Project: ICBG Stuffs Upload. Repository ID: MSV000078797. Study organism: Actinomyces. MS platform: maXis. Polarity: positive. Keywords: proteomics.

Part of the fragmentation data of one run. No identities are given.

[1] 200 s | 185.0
| m/z | rel. int. |
|---|---|
| 73.8 | 400 |
| 98.0 | 483 |
| 105.0 | 366 |
| 107.0 | 400 |
| 113.0 | 408 |
| 116.0 | 999 |
| 116.9 | 433 |
| 118.9 | 341 |
| 125.0 | 483 |
| 132.0 | 483 |
| 134.0 | 824 |
| 134.0 | 333 |
| 134.5 | 358 |
| 135.0 | 733 |
| 139.0 | 375 |
| 143.0 | 350 |
| 148.9 | 341 |
| 152.9 | 408 |
| 157.0 | 333 |
| 164.0 | 341 |
| 171.0 | 333 |
| 175.0 | 341 |

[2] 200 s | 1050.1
| m/z | rel. int. |
|---|---|
| 55.3 | 100 |
| 96.8 | 160 |
| 129.1 | 999 |
| 130.0 | 205 |
| 131.2 | 115 |
| 132.2 | 265 |
| 588.2 | 80 |
| 731.2 | 160 |
| 768.2 | 25 |
| 870.5 | 35 |
| 870.7 | 175 |
| 878.6 | 140 |
| 895.6 | 250 |
| 901.6 | 125 |
| 916.2 | 220 |
| 926.6 | 195 |
| 944.0 | 170 |
| 998.7 | 190 |
| 1005.9 | 185 |
| 1007.0 | 115 |
| 1024.0 | 120 |

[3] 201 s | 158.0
| m/z | rel. int. |
|---|---|
| 98.0 | 320 |
| 112.0 | 415 |
| 116.9 | 424 |
| 121.0 | 339 |
| 134.0 | 999 |
| 134.1 | 462 |
| 134.9 | 405 |
| 135.0 | 471 |
| 153.0 | 434 |

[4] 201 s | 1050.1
| m/z | rel. int. |
|---|---|
| 76.1 | 196 |
| 95.0 | 202 |
| 126.1 | 183 |
| 129.1 | 999 |
| 133.0 | 183 |
| 160.4 | 247 |
| 375.5 | 247 |
| 451.9 | 247 |
| 520.3 | 278 |
| 566.0 | 285 |
| 709.6 | 272 |
| 743.6 | 272 |
| 763.4 | 436 |
| 807.1 | 297 |
| 872.1 | 215 |
| 885.9 | 202 |
| 940.3 | 209 |
| 944.0 | 164 |
| 951.5 | 215 |
| 951.9 | 177 |
| 983.6 | 183 |
| 1006.0 | 221 |

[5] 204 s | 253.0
| m/z | rel. int. |
|---|---|
| 48.9 | 177 |
| 67.4 | 156 |
| 74.3 | 153 |
| 122.0 | 146 |
| 150.1 | 208 |
| 180.9 | 288 |
| 181.1 | 170 |
| 182.9 | 149 |
| 193.9 | 201 |
| 194.9 | 163 |
| 197.9 | 170 |
| 198.8 | 153 |
| 198.9 | 999 |
| 208.9 | 146 |
| 213.9 | 208 |
| 214.1 | 160 |
| 217.0 | 205 |
| 218.9 | 166 |
| 228.9 | 166 |
| 234.9 | 930 |
| 250.9 | 153 |
| 252.9 | 239 |

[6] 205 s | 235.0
| m/z | rel. int. |
|---|---|
| 46.1 | 333 |
| 117.9 | 341 |
| 142.9 | 341 |
| 151.2 | 367 |
| 159.0 | 350 |
| 173.9 | 470 |
| 181.9 | 734 |
| 182.7 | 324 |
| 187.9 | 324 |
| 194.4 | 410 |
| 198.9 | 999 |
| 199.9 | 427 |
| 200.9 | 376 |
| 203.1 | 341 |
| 204.9 | 478 |
| 208.9 | 470 |
| 212.1 | 367 |
| 217.9 | 333 |
| 218.9 | 324 |
| 222.9 | 376 |
| 234.9 | 384 |
| 235.0 | 495 |

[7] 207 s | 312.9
| m/z | rel. int. |
|---|---|
| 63.6 | 234 |
| 73.7 | 142 |
| 201.1 | 192 |
| 212.5 | 174 |
| 214.9 | 156 |
| 233.9 | 215 |
| 236.9 | 192 |
| 254.9 | 197 |
| 257.7 | 183 |
| 258.9 | 481 |
| 259.9 | 229 |
| 260.9 | 170 |
| 269.9 | 211 |
| 270.9 | 142 |
| 276.9 | 390 |
| 278.9 | 147 |
| 294.9 | 999 |
| 295.9 | 192 |
| 296.9 | 188 |
| 296.9 | 160 |
| 312.9 | 220 |
| 313.0 | 197 |

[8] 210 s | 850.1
| m/z | rel. int. |
|---|---|
| 194.0 | 220 |
| 248.9 | 207 |
| 319.9 | 198 |
| 320.9 | 228 |
| 322.0 | 181 |
| 358.0 | 159 |
| 412.0 | 168 |
| 413.5 | 172 |
| 480.0 | 194 |
| 501.0 | 241 |
| 524.8 | 172 |
| 580.3 | 267 |
| 637.0 | 202 |
| 642.7 | 159 |
| 644.0 | 194 |
| 672.2 | 159 |
| 676.0 | 159 |
| 676.1 | 164 |
| 758.5 | 220 |
| 808.0 | 999 |
| 808.1 | 224 |
| 809.0 | 267 |

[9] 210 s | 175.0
| m/z | rel. int. |
|---|---|
| 58.5 | 127 |
| 58.9 | 141 |
| 63.2 | 119 |
| 64.1 | 188 |
| 64.3 | 141 |
| 104.9 | 134 |
| 116.9 | 210 |
| 120.9 | 195 |
| 121.0 | 141 |
| 134.0 | 148 |
| 134.9 | 159 |
| 139.0 | 315 |
| 139.0 | 221 |
| 140.0 | 112 |
| 141.0 | 148 |
| 157.0 | 999 |
| 158.0 | 279 |
| 159.0 | 174 |
| 166.0 | 163 |
| 172.9 | 145 |
| 173.0 | 177 |
| 175.0 | 271 |

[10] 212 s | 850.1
| m/z | rel. int. |
|---|---|
| 126.0 | 146 |
| 156.0 | 163 |
| 251.9 | 163 |
| 283.9 | 146 |
| 300.0 | 122 |
| 358.9 | 184 |
| 379.0 | 146 |
| 391.9 | 129 |
| 433.9 | 160 |
| 441.0 | 150 |
| 481.0 | 146 |
| 544.0 | 139 |
| 579.4 | 136 |
| 616.7 | 136 |
| 656.0 | 235 |
| 676.0 | 194 |
| 680.2 | 129 |
| 711.4 | 170 |
| 808.0 | 999 |
| 809.0 | 177 |
| 812.6 | 170 |
| 818.8 | 119 |

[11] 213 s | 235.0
| m/z | rel. int. |
|---|---|
| 95.0 | 226 |
| 99.3 | 243 |
| 111.1 | 193 |
| 150.9 | 204 |
| 155.0 | 281 |
| 160.9 | 232 |
| 173.9 | 270 |
| 174.0 | 204 |
| 178.9 | 292 |
| 180.9 | 265 |
| 184.9 | 270 |
| 185.9 | 248 |
| 186.9 | 188 |
| 197.0 | 342 |
| 198.9 | 254 |
| 200.9 | 221 |
| 208.9 | 199 |
| 216.9 | 601 |
| 227.2 | 215 |
| 230.9 | 270 |
| 233.0 | 243 |
| 235.0 | 999 |

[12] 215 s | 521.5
| m/z | rel. int. |
|---|---|
| 87.2 | 636 |
| 95.0 | 647 |
| 143.3 | 568 |
| 235.9 | 659 |
| 247.9 | 636 |
| 255.8 | 659 |
| 277.9 | 613 |
| 319.9 | 772 |
| 320.4 | 670 |
| 322.0 | 590 |
| 332.0 | 601 |
| 339.5 | 999 |
| 339.9 | 568 |
| 341.9 | 601 |
| 368.5 | 954 |
| 373.9 | 568 |
| 378.8 | 590 |
| 386.5 | 875 |
| 432.5 | 704 |
| 448.8 | 579 |
| 452.0 | 681 |
| 453.8 | 590 |

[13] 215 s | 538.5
| m/z | rel. int. |
|---|---|
| 75.2 | 582 |
| 169.0 | 466 |
| 207.0 | 495 |
| 226.5 | 718 |
| 260.9 | 446 |
| 292.5 | 999 |
| 312.5 | 572 |
| 329.5 | 456 |
| 330.5 | 485 |
| 341.9 | 485 |
| 341.9 | 757 |
| 346.9 | 456 |
| 348.5 | 553 |
| 349.0 | 485 |
| 369.9 | 572 |
| 376.5 | 446 |
| 377.5 | 466 |
| 386.5 | 446 |
| 395.5 | 640 |
| 395.6 | 504 |
| 421.5 | 679 |
| 442.5 | 524 |

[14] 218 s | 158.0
| m/z | rel. int. |
|---|---|
| 45.7 | 211 |
| 65.0 | 307 |
| 75.4 | 365 |
| 81.6 | 115 |
| 87.0 | 221 |
| 107.0 | 577 |
| 108.0 | 480 |
| 116.0 | 500 |
| 117.9 | 451 |
| 119.9 | 451 |
| 121.0 | 413 |
| 125.0 | 634 |
| 125.5 | 403 |
| 132.7 | 355 |
| 134.0 | 999 |
| 134.5 | 442 |
| 134.9 | 509 |
| 135.0 | 903 |
| 138.0 | 586 |
| 139.0 | 317 |
| 143.0 | 596 |
| 153.0 | 375 |

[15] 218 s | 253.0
| m/z | rel. int. |
|---|---|
| 130.0 | 211 |
| 147.3 | 225 |
| 155.9 | 239 |
| 164.0 | 225 |
| 180.9 | 396 |
| 185.0 | 230 |
| 186.9 | 220 |
| 187.0 | 274 |
| 189.9 | 248 |
| 192.9 | 252 |
| 194.9 | 211 |
| 198.9 | 617 |
| 203.9 | 266 |
| 208.9 | 211 |
| 213.9 | 248 |
| 216.9 | 774 |
| 219.0 | 252 |
| 235.0 | 999 |
| 236.9 | 216 |
| 237.1 | 216 |
| 252.9 | 342 |
| 253.0 | 410 |

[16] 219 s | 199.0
| m/z | rel. int. |
|---|---|
| 63.2 | 219 |
| 102.5 | 266 |
| 116.0 | 238 |
| 116.9 | 200 |
| 121.0 | 619 |
| 121.4 | 209 |
| 122.9 | 999 |
| 123.7 | 205 |
| 127.9 | 328 |
| 128.9 | 224 |
| 134.9 | 200 |
| 139.0 | 400 |
| 140.0 | 219 |
| 141.0 | 409 |
| 157.0 | 357 |
| 159.0 | 209 |
| 175.0 | 276 |
| 175.0 | 409 |
| 177.0 | 338 |
| 180.9 | 243 |
| 187.0 | 195 |
| 192.0 | 233 |

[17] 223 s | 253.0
| m/z | rel. int. |
|---|---|
| 52.3 | 314 |
| 66.1 | 285 |
| 109.4 | 337 |
| 112.9 | 251 |
| 115.1 | 331 |
| 146.0 | 331 |
| 157.0 | 257 |
| 158.9 | 297 |
| 165.9 | 257 |
| 176.9 | 263 |
| 177.9 | 274 |
| 180.9 | 657 |
| 192.9 | 280 |
| 198.9 | 582 |
| 212.9 | 451 |
| 216.9 | 388 |
| 226.2 | 263 |
| 235.0 | 999 |
| 236.0 | 308 |
| 236.9 | 411 |
| 248.9 | 303 |
| 253.0 | 348 |

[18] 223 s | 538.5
| m/z | rel. int. |
|---|---|
| 61.7 | 632 |
| 99.9 | 781 |
| 118.9 | 609 |
| 151.0 | 999 |
| 183.0 | 505 |
| 211.9 | 632 |
| 265.9 | 620 |
| 303.0 | 551 |
| 330.5 | 700 |
| 336.2 | 655 |
| 339.6 | 586 |
| 345.8 | 735 |
| 348.5 | 620 |
| 368.9 | 562 |
| 386.5 | 746 |
| 391.5 | 827 |
| 395.5 | 655 |
| 404.5 | 620 |
| 424.5 | 655 |
| 453.9 | 620 |
| 454.9 | 678 |
| 498.5 | 620 |

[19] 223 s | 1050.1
| m/z | rel. int. |
|---|---|
| 129.0 | 999 |
| 132.9 | 225 |
| 133.0 | 271 |
| 135.0 | 202 |
| 135.1 | 167 |
| 354.2 | 162 |
| 354.3 | 92 |
| 857.7 | 283 |
| 874.8 | 277 |
| 879.1 | 260 |
| 944.0 | 179 |
| 945.0 | 110 |
| 996.5 | 150 |
| 1002.0 | 127 |
| 1006.0 | 104 |

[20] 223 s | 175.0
| m/z | rel. int. |
|---|---|
| 52.9 | 282 |
| 84.5 | 239 |
| 98.5 | 299 |
| 107.0 | 538 |
| 117.0 | 271 |
| 125.0 | 250 |
| 127.5 | 266 |
| 135.9 | 255 |
| 136.9 | 255 |
| 137.0 | 288 |
| 137.5 | 364 |
| 139.0 | 527 |
| 143.0 | 717 |
| 148.5 | 299 |
| 148.9 | 250 |
| 153.0 | 271 |
| 155.3 | 413 |
| 157.0 | 423 |
| 159.0 | 266 |
| 173.0 | 299 |
| 175.0 | 999 |
| 175.0 | 304 |

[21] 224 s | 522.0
| m/z | rel. int. |
|---|---|
| 52.0 | 785 |
| 166.0 | 828 |
| 187.9 | 642 |
| 248.3 | 814 |
| 250.9 | 685 |
| 292.5 | 714 |
| 313.5 | 671 |
| 319.9 | 757 |
| 321.5 | 728 |
| 321.9 | 999 |
| 329.5 | 671 |
| 330.5 | 757 |
| 340.5 | 828 |
| 342.6 | 728 |
| 348.5 | 699 |
| 386.5 | 785 |
| 386.6 | 699 |
| 388.9 | 785 |
| 392.8 | 785 |
| 395.5 | 757 |
| 396.0 | 699 |
| 452.0 | 685 |

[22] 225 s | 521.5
| m/z | rel. int. |
|---|---|
| 103.0 | 741 |
| 171.0 | 548 |
| 176.0 | 484 |
| 250.9 | 484 |
| 254.9 | 601 |
| 268.9 | 601 |
| 303.0 | 526 |
| 312.5 | 601 |
| 320.5 | 580 |
| 329.5 | 999 |
| 330.5 | 935 |
| 339.5 | 548 |
| 342.9 | 494 |
| 368.5 | 666 |
| 382.0 | 473 |
| 386.5 | 580 |
| 411.7 | 516 |
| 445.8 | 484 |
| 451.5 | 688 |
| 452.0 | 505 |
| 453.9 | 537 |
| 455.0 | 559 |

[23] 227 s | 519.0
| m/z | rel. int. |
|---|---|
| 95.0 | 999 |
| 150.2 | 592 |
| 151.0 | 555 |
| 186.0 | 604 |
| 190.9 | 654 |
| 211.9 | 555 |
| 225.5 | 801 |
| 258.9 | 752 |
| 265.9 | 629 |
| 312.5 | 617 |
| 329.9 | 629 |
| 339.5 | 641 |
| 348.5 | 641 |
| 368.5 | 654 |
| 382.9 | 567 |
| 385.5 | 555 |
| 388.9 | 567 |
| 397.8 | 567 |
| 398.9 | 654 |
| 425.0 | 567 |
| 480.5 | 579 |
| 489.9 | 728 |

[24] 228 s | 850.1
| m/z | rel. int. |
|---|---|
| 100.5 | 257 |
| 174.0 | 187 |
| 216.9 | 227 |
| 319.9 | 207 |
| 321.9 | 197 |
| 359.0 | 177 |
| 359.9 | 166 |
| 370.0 | 177 |
| 412.9 | 166 |
| 431.9 | 166 |
| 451.9 | 172 |
| 524.0 | 187 |
| 600.0 | 212 |
| 656.0 | 182 |
| 676.0 | 212 |
| 676.0 | 242 |
| 681.8 | 197 |
| 696.0 | 227 |
| 807.9 | 222 |
| 808.0 | 999 |
| 809.0 | 515 |
| 810.0 | 187 |

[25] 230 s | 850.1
| m/z | rel. int. |
|---|---|
| 150.0 | 341 |
| 174.0 | 428 |
| 245.9 | 262 |
| 319.9 | 571 |
| 320.9 | 278 |
| 329.0 | 389 |
| 341.9 | 270 |
| 483.0 | 301 |
| 510.8 | 309 |
| 564.0 | 484 |
| 629.1 | 293 |
| 632.7 | 476 |
| 656.0 | 285 |
| 661.4 | 317 |
| 670.3 | 333 |
| 676.0 | 293 |
| 677.0 | 412 |
| 705.2 | 349 |
| 786.7 | 309 |
| 808.0 | 999 |
| 809.0 | 404 |
| 810.0 | 285 |

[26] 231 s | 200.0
| m/z | rel. int. |
|---|---|
| 65.9 | 407 |
| 71.4 | 384 |
| 98.1 | 384 |
| 112.4 | 423 |
| 121.0 | 407 |
| 121.0 | 615 |
| 122.0 | 369 |
| 123.0 | 715 |
| 124.1 | 400 |
| 139.0 | 938 |
| 139.3 | 346 |
| 141.0 | 392 |
| 156.5 | 392 |
| 156.8 | 415 |
| 157.0 | 999 |
| 157.0 | 384 |
| 157.9 | 361 |
| 159.0 | 676 |
| 162.9 | 392 |
| 176.0 | 407 |
| 177.0 | 822 |
| 185.0 | 661 |

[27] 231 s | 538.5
| m/z | rel. int. |
|---|---|
| 95.0 | 603 |
| 122.0 | 562 |
| 174.0 | 541 |
| 226.5 | 562 |
| 268.0 | 510 |
| 282.5 | 489 |
| 300.9 | 614 |
| 316.9 | 500 |
| 320.9 | 520 |
| 330.5 | 572 |
| 339.5 | 656 |
| 339.6 | 489 |
| 348.5 | 999 |
| 354.9 | 562 |
| 368.5 | 677 |
| 369.5 | 593 |
| 377.5 | 510 |
| 404.5 | 603 |
| 433.5 | 583 |
| 442.6 | 479 |
| 452.9 | 489 |
| 454.9 | 520 |

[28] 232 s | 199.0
| m/z | rel. int. |
|---|---|
| 49.4 | 314 |
| 52.1 | 245 |
| 60.2 | 228 |
| 111.0 | 224 |
| 112.0 | 202 |
| 120.9 | 198 |
| 121.0 | 560 |
| 122.9 | 400 |
| 134.5 | 220 |
| 139.0 | 999 |
| 141.0 | 663 |
| 153.0 | 198 |
| 155.2 | 202 |
| 156.0 | 194 |
| 157.0 | 775 |
| 158.0 | 190 |
| 159.0 | 250 |
| 160.0 | 224 |
| 175.0 | 547 |
| 176.0 | 198 |
| 177.0 | 220 |
| 193.0 | 301 |

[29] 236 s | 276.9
| m/z | rel. int. |
|---|---|
| 50.2 | 170 |
| 116.9 | 232 |
| 119.0 | 158 |
| 128.8 | 191 |
| 148.1 | 153 |
| 152.9 | 170 |
| 160.9 | 253 |
| 162.9 | 232 |
| 180.9 | 182 |
| 190.4 | 253 |
| 194.9 | 344 |
| 198.9 | 622 |
| 199.9 | 182 |
| 200.9 | 199 |
| 206.9 | 199 |
| 207.7 | 257 |
| 212.9 | 170 |
| 235.0 | 999 |
| 235.9 | 162 |
| 243.9 | 249 |
| 253.0 | 203 |
| 267.0 | 178 |

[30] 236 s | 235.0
| m/z | rel. int. |
|---|---|
| 61.2 | 402 |
| 103.5 | 367 |
| 114.4 | 381 |
| 118.9 | 374 |
| 126.0 | 381 |
| 128.5 | 338 |
| 134.9 | 374 |
| 139.0 | 331 |
| 145.9 | 352 |
| 168.9 | 446 |
| 174.1 | 381 |
| 180.0 | 345 |
| 190.1 | 381 |
| 190.6 | 374 |
| 195.5 | 309 |
| 198.9 | 597 |
| 203.9 | 395 |
| 205.0 | 352 |
| 209.9 | 374 |
| 216.9 | 395 |
| 218.9 | 309 |
| 234.9 | 999 |

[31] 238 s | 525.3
| m/z | rel. int. |
|---|---|
| 140.6 | 431 |
| 150.0 | 187 |
| 154.0 | 250 |
| 243.0 | 300 |
| 247.9 | 306 |
| 284.9 | 300 |
| 342.9 | 169 |
| 351.6 | 393 |
| 356.8 | 194 |
| 368.5 | 262 |
| 376.3 | 175 |
| 384.9 | 187 |
| 395.9 | 375 |
| 396.0 | 281 |
| 404.2 | 256 |
| 411.8 | 231 |
| 417.8 | 250 |
| 418.8 | 293 |
| 434.8 | 287 |
| 453.9 | 200 |
| 475.0 | 287 |
| 525.3 | 999 |

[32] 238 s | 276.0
| m/z | rel. int. |
|---|---|
| 127.5 | 241 |
| 135.0 | 241 |
| 140.9 | 258 |
| 143.9 | 258 |
| 144.9 | 276 |
| 148.5 | 293 |
| 153.0 | 436 |
| 183.9 | 327 |
| 191.9 | 310 |
| 198.9 | 373 |
| 200.0 | 287 |
| 205.9 | 350 |
| 213.9 | 264 |
| 216.7 | 258 |
| 216.8 | 287 |
| 216.9 | 258 |
| 216.9 | 379 |
| 217.9 | 253 |
| 223.4 | 276 |
| 235.0 | 999 |
| 235.9 | 258 |
| 236.9 | 258 |

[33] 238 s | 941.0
| m/z | rel. int. |
|---|---|
| 95.0 | 615 |
| 334.2 | 446 |
| 413.4 | 538 |
| 424.5 | 876 |
| 442.5 | 353 |
| 451.5 | 569 |
| 455.9 | 630 |
| 486.7 | 738 |
| 584.9 | 784 |
| 622.9 | 615 |
| 652.8 | 338 |
| 680.5 | 369 |
| 694.7 | 538 |
| 706.9 | 476 |
| 739.7 | 615 |
| 770.5 | 830 |
| 775.6 | 584 |
| 781.6 | 599 |
| 902.0 | 999 |
| 902.0 | 384 |
| 922.0 | 507 |
| 930.1 | 569 |

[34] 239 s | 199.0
| m/z | rel. int. |
|---|---|
| 56.0 | 308 |
| 84.7 | 322 |
| 88.6 | 315 |
| 93.8 | 315 |
| 95.5 | 349 |
| 114.0 | 315 |
| 116.9 | 315 |
| 122.9 | 588 |
| 123.8 | 370 |
| 134.9 | 335 |
| 138.9 | 315 |
| 139.0 | 848 |
| 139.0 | 301 |
| 140.0 | 315 |
| 141.0 | 315 |
| 151.0 | 349 |
| 157.0 | 938 |
| 159.0 | 999 |
| 175.0 | 486 |
| 176.0 | 493 |
| 177.0 | 622 |
| 199.0 | 376 |

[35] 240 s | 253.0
| m/z | rel. int. |
|---|---|
| 46.7 | 220 |
| 63.1 | 225 |
| 95.6 | 255 |
| 95.8 | 205 |
| 122.0 | 270 |
| 134.9 | 295 |
| 137.1 | 225 |
| 140.4 | 240 |
| 156.0 | 260 |
| 180.9 | 370 |
| 182.9 | 205 |
| 192.9 | 225 |
| 198.9 | 375 |
| 200.9 | 230 |
| 204.4 | 265 |
| 213.0 | 250 |
| 216.9 | 999 |
| 217.9 | 235 |
| 221.9 | 210 |
| 234.9 | 619 |
| 250.9 | 235 |
| 252.9 | 475 |

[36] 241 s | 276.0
| m/z | rel. int. |
|---|---|
| 45.2 | 478 |
| 47.6 | 627 |
| 62.4 | 383 |
| 83.3 | 393 |
| 132.9 | 351 |
| 134.9 | 670 |
| 149.0 | 372 |
| 153.0 | 383 |
| 173.9 | 489 |
| 187.1 | 383 |
| 193.9 | 627 |
| 198.9 | 839 |
| 199.0 | 287 |
| 200.9 | 478 |
| 209.9 | 298 |
| 213.4 | 330 |
| 214.9 | 414 |
| 216.9 | 425 |
| 235.0 | 457 |
| 235.9 | 436 |
| 253.0 | 999 |
| 254.0 | 393 |

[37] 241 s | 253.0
| m/z | rel. int. |
|---|---|
| 80.8 | 295 |
| 105.0 | 295 |
| 148.2 | 275 |
| 159.6 | 340 |
| 165.9 | 320 |
| 168.9 | 448 |
| 188.1 | 295 |
| 193.9 | 384 |
| 198.9 | 922 |
| 199.9 | 352 |
| 208.9 | 275 |
| 212.9 | 307 |
| 216.9 | 327 |
| 217.0 | 327 |
| 218.9 | 340 |
| 221.9 | 301 |
| 229.9 | 275 |
| 231.4 | 320 |
| 234.4 | 282 |
| 234.9 | 999 |
| 236.0 | 288 |
| 253.0 | 301 |

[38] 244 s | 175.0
| m/z | rel. int. |
|---|---|
| 66.3 | 315 |
| 95.4 | 292 |
| 102.7 | 315 |
| 103.3 | 169 |
| 112.1 | 261 |
| 116.0 | 261 |
| 116.9 | 307 |
| 120.9 | 377 |
| 125.0 | 438 |
| 132.0 | 284 |
| 134.0 | 369 |
| 134.9 | 430 |
| 139.0 | 346 |
| 139.1 | 200 |
| 141.0 | 184 |
| 143.0 | 392 |
| 157.0 | 999 |
| 159.0 | 346 |
| 173.0 | 400 |
| 174.9 | 369 |
| 175.0 | 968 |
| 175.0 | 177 |

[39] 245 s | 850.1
| m/z | rel. int. |
|---|---|
| 256.3 | 261 |
| 257.0 | 239 |
| 259.0 | 244 |
| 336.9 | 189 |
| 351.0 | 200 |
| 359.9 | 233 |
| 360.9 | 239 |
| 386.2 | 189 |
| 389.0 | 294 |
| 461.0 | 189 |
| 512.8 | 211 |
| 517.1 | 239 |
| 524.6 | 294 |
| 544.0 | 200 |
| 565.8 | 328 |
| 635.8 | 216 |
| 636.0 | 233 |
| 669.7 | 194 |
| 676.0 | 200 |
| 676.1 | 244 |
| 694.0 | 222 |
| 808.0 | 999 |

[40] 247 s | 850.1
| m/z | rel. int. |
|---|---|
| 63.9 | 275 |
| 112.0 | 194 |
| 237.0 | 199 |
| 319.9 | 161 |
| 339.9 | 194 |
| 341.4 | 270 |
| 360.0 | 232 |
| 374.0 | 189 |
| 395.3 | 251 |
| 432.9 | 199 |
| 440.0 | 204 |
| 452.9 | 199 |
| 542.0 | 161 |
| 554.0 | 194 |
| 564.0 | 265 |
| 670.7 | 185 |
| 676.0 | 194 |
| 710.7 | 185 |
| 721.4 | 185 |
| 808.0 | 999 |
| 808.1 | 180 |
| 809.0 | 312 |

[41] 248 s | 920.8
| m/z | rel. int. |
|---|---|
| 176.0 | 150 |
| 229.9 | 129 |
| 301.9 | 102 |
| 321.9 | 131 |
| 341.9 | 105 |
| 433.9 | 126 |
| 451.9 | 145 |
| 454.0 | 300 |
| 454.9 | 119 |
| 524.0 | 129 |
| 544.0 | 163 |
| 546.0 | 116 |
| 564.0 | 123 |
| 566.0 | 579 |
| 567.0 | 185 |
| 658.0 | 143 |
| 678.0 | 794 |
| 678.1 | 102 |
| 679.0 | 211 |
| 680.0 | 106 |
| 790.0 | 999 |
| 791.0 | 277 |

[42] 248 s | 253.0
| m/z | rel. int. |
|---|---|
| 73.7 | 230 |
| 89.9 | 379 |
| 91.2 | 230 |
| 123.1 | 274 |
| 136.0 | 307 |
| 139.0 | 263 |
| 140.4 | 351 |
| 158.9 | 269 |
| 164.9 | 296 |
| 173.9 | 252 |
| 180.9 | 423 |
| 185.0 | 373 |
| 192.4 | 291 |
| 198.9 | 538 |
| 211.1 | 236 |
| 216.9 | 467 |
| 217.9 | 269 |
| 223.2 | 252 |
| 229.2 | 318 |
| 234.9 | 999 |
| 235.9 | 296 |
| 237.0 | 236 |

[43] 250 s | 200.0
| m/z | rel. int. |
|---|---|
| 50.7 | 191 |
| 116.9 | 174 |
| 117.0 | 191 |
| 118.5 | 174 |
| 121.0 | 249 |
| 124.0 | 232 |
| 132.0 | 352 |
| 134.9 | 211 |
| 136.0 | 249 |
| 139.0 | 261 |
| 140.0 | 228 |
| 141.0 | 191 |
| 151.0 | 182 |
| 157.0 | 547 |
| 159.0 | 477 |
| 160.0 | 187 |
| 169.0 | 220 |
| 176.0 | 182 |
| 177.0 | 999 |
| 179.0 | 187 |
| 193.0 | 207 |
| 195.0 | 232 |

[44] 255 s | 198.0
| m/z | rel. int. |
|---|---|
| 47.9 | 241 |
| 69.8 | 212 |
| 75.4 | 271 |
| 97.0 | 266 |
| 98.3 | 226 |
| 106.8 | 231 |
| 107.2 | 221 |
| 116.9 | 364 |
| 121.0 | 664 |
| 122.9 | 226 |
| 130.0 | 256 |
| 135.0 | 217 |
| 137.6 | 231 |
| 138.9 | 920 |
| 140.0 | 231 |
| 141.0 | 458 |
| 142.0 | 261 |
| 144.0 | 202 |
| 157.0 | 684 |
| 157.0 | 300 |
| 175.0 | 999 |
| 177.0 | 285 |

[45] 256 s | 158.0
| m/z | rel. int. |
|---|---|
| 63.7 | 284 |
| 68.9 | 271 |
| 89.0 | 407 |
| 98.0 | 672 |
| 108.0 | 185 |
| 116.0 | 376 |
| 116.9 | 888 |
| 126.0 | 80 |
| 127.2 | 148 |
| 134.0 | 395 |
| 134.5 | 68 |
| 134.9 | 216 |
| 143.0 | 999 |

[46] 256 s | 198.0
| m/z | rel. int. |
|---|---|
| 134.1 | 248 |
| 135.9 | 322 |
| 139.0 | 248 |
| 140.9 | 277 |
| 141.0 | 435 |
| 150.7 | 248 |
| 152.9 | 265 |
| 153.1 | 260 |
| 154.4 | 282 |
| 155.0 | 282 |
| 157.0 | 931 |
| 158.0 | 277 |
| 158.9 | 237 |
| 159.0 | 440 |
| 159.0 | 271 |
| 160.0 | 451 |
| 169.0 | 305 |
| 173.5 | 248 |
| 175.0 | 999 |
| 177.0 | 643 |
| 184.1 | 254 |
| 195.0 | 277 |

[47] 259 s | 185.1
| m/z | rel. int. |
|---|---|
| 89.0 | 186 |
| 94.5 | 195 |
| 99.0 | 254 |
| 112.0 | 224 |
| 116.0 | 436 |
| 124.9 | 207 |
| 125.0 | 470 |
| 125.0 | 203 |
| 127.0 | 203 |
| 130.9 | 190 |
| 134.0 | 999 |
| 134.9 | 195 |
| 135.9 | 372 |
| 136.0 | 220 |
| 139.0 | 224 |
| 139.0 | 216 |
| 140.0 | 233 |
| 143.0 | 517 |
| 147.0 | 237 |
| 158.5 | 203 |
| 164.0 | 203 |
| 176.9 | 203 |

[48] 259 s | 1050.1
| m/z | rel. int. |
|---|---|
| 117.4 | 207 |
| 126.1 | 214 |
| 129.1 | 999 |
| 223.7 | 128 |
| 327.2 | 243 |
| 408.2 | 278 |
| 506.4 | 335 |
| 516.9 | 235 |
| 545.8 | 200 |
| 730.8 | 407 |
| 756.2 | 228 |
| 764.7 | 207 |
| 776.8 | 264 |
| 838.2 | 350 |
| 904.7 | 178 |
| 920.7 | 114 |
| 921.1 | 50 |
| 925.3 | 100 |
| 944.0 | 136 |
| 1006.0 | 193 |
| 1011.0 | 314 |

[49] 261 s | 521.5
| m/z | rel. int. |
|---|---|
| 188.0 | 536 |
| 246.5 | 829 |
| 247.9 | 536 |
| 256.5 | 548 |
| 266.0 | 548 |
| 312.5 | 585 |
| 339.5 | 999 |
| 340.0 | 548 |
| 358.3 | 548 |
| 360.9 | 670 |
| 373.0 | 573 |
| 376.5 | 682 |
| 381.0 | 719 |
| 383.4 | 682 |
| 388.9 | 731 |
| 418.0 | 598 |
| 453.9 | 598 |
| 455.9 | 548 |
| 457.0 | 536 |
| 491.3 | 621 |
| 506.8 | 658 |
| 507.5 | 573 |

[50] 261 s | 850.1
| m/z | rel. int. |
|---|---|
| 299.9 | 198 |
| 329.0 | 231 |
| 349.0 | 179 |
| 357.9 | 193 |
| 424.2 | 184 |
| 531.8 | 245 |
| 544.0 | 179 |
| 558.2 | 193 |
| 564.0 | 363 |
| 564.1 | 207 |
| 575.3 | 170 |
| 656.0 | 174 |
| 669.9 | 174 |
| 670.7 | 189 |
| 676.0 | 500 |
| 762.7 | 198 |
| 788.0 | 179 |
| 808.0 | 999 |
| 808.1 | 193 |
| 809.0 | 514 |
| 809.1 | 217 |
| 810.0 | 189 |

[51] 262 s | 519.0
| m/z | rel. int. |
|---|---|
| 53.4 | 719 |
| 114.8 | 841 |
| 169.0 | 719 |
| 231.4 | 859 |
| 257.0 | 719 |
| 310.2 | 946 |
| 312.4 | 841 |
| 320.9 | 841 |
| 330.0 | 719 |
| 330.5 | 999 |
| 339.5 | 981 |
| 339.9 | 701 |
| 348.5 | 754 |
| 359.8 | 701 |
| 386.0 | 946 |
| 409.5 | 999 |
| 418.8 | 929 |
| 440.8 | 929 |
| 453.9 | 736 |
| 475.1 | 719 |
| 484.9 | 806 |
| 516.3 | 701 |

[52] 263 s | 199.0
| m/z | rel. int. |
|---|---|
| 53.6 | 184 |
| 59.6 | 239 |
| 62.0 | 218 |
| 73.1 | 230 |
| 107.0 | 363 |
| 108.0 | 222 |
| 109.1 | 188 |
| 122.9 | 188 |
| 130.0 | 205 |
| 134.9 | 196 |
| 138.9 | 687 |
| 139.0 | 226 |
| 139.0 | 248 |
| 141.0 | 230 |
| 151.0 | 188 |
| 157.0 | 418 |
| 158.0 | 295 |
| 159.0 | 512 |
| 175.0 | 999 |
| 177.0 | 389 |
| 186.9 | 192 |
| 193.0 | 209 |

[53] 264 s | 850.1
| m/z | rel. int. |
|---|---|
| 183.5 | 119 |
| 225.9 | 112 |
| 288.0 | 139 |
| 299.9 | 139 |
| 304.9 | 135 |
| 338.2 | 142 |
| 339.9 | 183 |
| 358.3 | 105 |
| 359.9 | 125 |
| 409.0 | 108 |
| 452.0 | 129 |
| 472.0 | 122 |
| 510.2 | 159 |
| 524.0 | 129 |
| 545.0 | 112 |
| 652.9 | 132 |
| 656.0 | 108 |
| 659.9 | 119 |
| 676.0 | 142 |
| 678.7 | 122 |
| 808.0 | 999 |
| 809.0 | 393 |

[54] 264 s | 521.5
| m/z | rel. int. |
|---|---|
| 64.1 | 451 |
| 85.3 | 494 |
| 104.8 | 451 |
| 133.2 | 451 |
| 169.6 | 537 |
| 177.0 | 472 |
| 187.9 | 644 |
| 232.9 | 612 |
| 248.9 | 559 |
| 312.5 | 462 |
| 320.5 | 548 |
| 323.0 | 472 |
| 330.5 | 483 |
| 339.5 | 999 |
| 355.9 | 451 |
| 359.0 | 472 |
| 366.9 | 451 |
| 375.3 | 451 |
| 386.5 | 483 |
| 388.2 | 677 |
| 434.0 | 666 |
| 434.9 | 591 |

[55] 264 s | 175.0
| m/z | rel. int. |
|---|---|
| 68.5 | 215 |
| 109.9 | 94 |
| 111.1 | 188 |
| 115.8 | 215 |
| 116.9 | 265 |
| 116.9 | 215 |
| 120.9 | 221 |
| 120.9 | 204 |
| 121.0 | 375 |
| 123.0 | 237 |
| 125.0 | 298 |
| 134.0 | 353 |
| 135.0 | 348 |
| 138.4 | 199 |
| 139.0 | 999 |
| 140.9 | 204 |
| 144.1 | 215 |
| 151.0 | 237 |
| 157.0 | 436 |
| 160.1 | 182 |
| 161.7 | 204 |
| 175.0 | 536 |

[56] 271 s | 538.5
| m/z | rel. int. |
|---|---|
| 169.0 | 368 |
| 190.4 | 342 |
| 256.5 | 329 |
| 257.0 | 999 |
| 268.9 | 401 |
| 292.5 | 375 |
| 311.5 | 368 |
| 312.5 | 361 |
| 320.9 | 329 |
| 321.9 | 375 |
| 324.9 | 368 |
| 339.5 | 329 |
| 342.9 | 408 |
| 348.5 | 309 |
| 351.0 | 552 |
| 365.3 | 355 |
| 368.5 | 309 |
| 396.0 | 408 |
| 442.5 | 414 |
| 451.5 | 572 |
| 453.0 | 375 |
| 454.9 | 388 |

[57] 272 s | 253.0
| m/z | rel. int. |
|---|---|
| 58.2 | 330 |
| 80.9 | 314 |
| 112.9 | 273 |
| 122.0 | 227 |
| 147.0 | 273 |
| 147.5 | 263 |
| 164.4 | 293 |
| 165.9 | 237 |
| 168.9 | 237 |
| 175.0 | 227 |
| 180.9 | 221 |
| 184.9 | 232 |
| 191.9 | 355 |
| 194.9 | 304 |
| 198.9 | 999 |
| 212.9 | 350 |
| 216.9 | 705 |
| 219.9 | 283 |
| 234.9 | 850 |
| 235.9 | 237 |
| 236.9 | 258 |
| 253.0 | 278 |

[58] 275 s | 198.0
| m/z | rel. int. |
|---|---|
| 53.9 | 156 |
| 59.2 | 156 |
| 79.3 | 188 |
| 102.0 | 164 |
| 110.6 | 181 |
| 111.3 | 164 |
| 116.9 | 171 |
| 121.0 | 491 |
| 122.9 | 249 |
| 132.9 | 146 |
| 134.9 | 164 |
| 139.0 | 391 |
| 141.0 | 469 |
| 157.0 | 999 |
| 159.0 | 373 |
| 159.0 | 185 |
| 168.9 | 245 |
| 175.0 | 853 |
| 176.0 | 306 |
| 177.0 | 466 |
| 193.0 | 160 |
| 195.0 | 153 |

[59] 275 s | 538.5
| m/z | rel. int. |
|---|---|
| 54.7 | 536 |
| 127.1 | 659 |
| 151.0 | 504 |
| 151.0 | 525 |
| 211.0 | 484 |
| 217.0 | 484 |
| 235.0 | 577 |
| 246.5 | 587 |
| 247.9 | 463 |
| 283.5 | 474 |
| 292.5 | 556 |
| 302.5 | 587 |
| 312.5 | 484 |
| 320.4 | 679 |
| 339.5 | 999 |
| 368.5 | 484 |
| 376.5 | 515 |
| 386.5 | 536 |
| 404.5 | 546 |
| 433.9 | 474 |
| 451.5 | 896 |
| 454.9 | 515 |

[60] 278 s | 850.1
| m/z | rel. int. |
|---|---|
| 186.0 | 168 |
| 194.0 | 202 |
| 244.4 | 145 |
| 245.0 | 141 |
| 249.1 | 131 |
| 339.0 | 158 |
| 391.0 | 128 |
| 452.2 | 182 |
| 466.8 | 141 |
| 502.3 | 192 |
| 551.3 | 131 |
| 552.0 | 232 |
| 614.7 | 158 |
| 656.0 | 172 |
| 657.0 | 148 |
| 676.0 | 145 |
| 677.1 | 161 |
| 694.0 | 135 |
| 768.7 | 128 |
| 782.4 | 151 |
| 808.0 | 999 |
| 809.0 | 215 |

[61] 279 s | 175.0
| m/z | rel. int. |
|---|---|
| 68.0 | 243 |
| 80.4 | 282 |
| 89.0 | 429 |
| 98.0 | 211 |
| 116.0 | 263 |
| 120.9 | 250 |
| 125.0 | 295 |
| 125.3 | 275 |
| 130.6 | 211 |
| 134.0 | 282 |
| 134.9 | 269 |
| 135.0 | 320 |
| 139.0 | 275 |
| 141.0 | 538 |
| 146.1 | 211 |
| 152.3 | 275 |
| 152.9 | 275 |
| 157.0 | 999 |
| 158.0 | 320 |
| 167.0 | 230 |
| 175.0 | 743 |
| 175.0 | 230 |

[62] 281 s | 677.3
| m/z | rel. int. |
|---|---|
| 86.8 | 210 |
| 102.1 | 179 |
| 127.1 | 172 |
| 127.6 | 172 |
| 137.0 | 168 |
| 140.1 | 322 |
| 145.1 | 343 |
| 158.1 | 999 |
| 159.1 | 196 |
| 159.1 | 186 |
| 174.1 | 168 |
| 176.1 | 403 |
| 177.1 | 182 |
| 281.0 | 417 |
| 324.1 | 175 |
| 337.1 | 326 |
| 338.1 | 182 |
| 347.1 | 217 |
| 426.8 | 242 |
| 428.8 | 168 |
| 520.8 | 179 |
| 553.2 | 182 |

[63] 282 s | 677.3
| m/z | rel. int. |
|---|---|
| 76.7 | 138 |
| 113.1 | 358 |
| 114.1 | 159 |
| 114.1 | 199 |
| 127.1 | 207 |
| 145.1 | 188 |
| 158.1 | 908 |
| 159.1 | 178 |
| 176.1 | 999 |
| 177.1 | 222 |
| 251.1 | 174 |
| 281.0 | 749 |
| 281.1 | 237 |
| 309.1 | 250 |
| 319.1 | 328 |
| 337.1 | 552 |
| 338.1 | 146 |
| 347.1 | 152 |
| 363.5 | 135 |
| 553.1 | 152 |
| 594.0 | 167 |
| 617.2 | 140 |
